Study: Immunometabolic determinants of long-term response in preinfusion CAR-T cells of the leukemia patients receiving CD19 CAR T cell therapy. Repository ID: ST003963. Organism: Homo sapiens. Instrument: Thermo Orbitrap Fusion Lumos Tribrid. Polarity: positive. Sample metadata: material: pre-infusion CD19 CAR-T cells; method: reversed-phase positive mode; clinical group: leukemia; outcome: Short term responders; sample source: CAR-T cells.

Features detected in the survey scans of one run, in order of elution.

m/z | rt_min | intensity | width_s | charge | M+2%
354.7800 | 0.98 | 7.8e5 | 2 | - | -
598.6614 | 0.98 | 7.8e5 | 2 | - | -
482.7440 | 0.98 | 7.5e5 | 2 | - | -
356.7771 | 0.98 | 7.4e5 | 2 | - | -
120.9661 | 0.98 | 7.4e5 | 2 | - | -
342.8000 | 0.98 | 7.1e5 | 2 | - | -
458.7651 | 0.98 | 7.0e5 | 2 | - | -
480.7468 | 0.98 | 6.9e5 | 2 | - | -
402.8033 | 0.98 | 6.7e5 | 2 | - | -
158.9219 | 0.98 | 6.4e5 | 3 | - | -
540.7027 | 0.98 | 6.2e5 | 2 | - | -
344.8445 | 0.98 | 6.2e5 | 2 | - | -
656.6200 | 0.98 | 6.1e5 | 2 | - | -
142.0264 | 0.98 | 6.0e5 | 2 | - | -
460.7620 | 0.98 | 5.9e5 | 2 | - | -
358.8215 | 0.98 | 5.8e5 | 2 | - | -
298.8186 | 0.98 | 5.6e5 | 3 | - | -
147.0764 | 0.98 | 4.8e5 | 2 | - | -
600.6587 | 0.98 | 4.4e5 | 2 | - | -
284.8413 | 0.98 | 4.0e5 | 2 | - | -
322.8627 | 0.98 | 3.9e5 | 2 | - | -
305.9493 | 0.98 | 3.8e5 | 2 | - | -
300.8629 | 0.98 | 3.8e5 | 2 | - | -
596.6644 | 0.98 | 3.5e5 | 2 | - | -
542.6996 | 0.98 | 2.6e5 | 2 | - | -
336.8394 | 0.98 | 2.0e5 | 2 | - | -
404.8477 | 0.99 | 8.4e5 | 3 | - | -
126.0219 | 0.99 | 6.8e5 | 2 | - | -
278.8809 | 0.99 | 5.8e5 | 5 | - | -
462.8063 | 0.99 | 5.0e5 | 2 | - | -
105.1103 | 0.99 | 3.1e5 | 2 | - | -
524.8065 | 1.00 | 2.9e5 | 2 | - | -
214.0062 | 1.00 | 1.9e5 | 2 | - | -
502.8247 | 1.01 | 8.1e5 | 11 | - | -
125.0363 | 1.01 | 5.9e5 | 5 | - | -
742.7420 | 1.01 | 5.1e5 | 4 | - | -
862.7002 | 1.01 | 2.7e5 | 11 | - | -
244.8964 | 1.01 | 2.0e5 | 9 | - | -
600.8015 | 1.02 | 3.7e5 | 7 | - | -
311.9833 | 1.02 | 2.6e5 | 3 | - | -
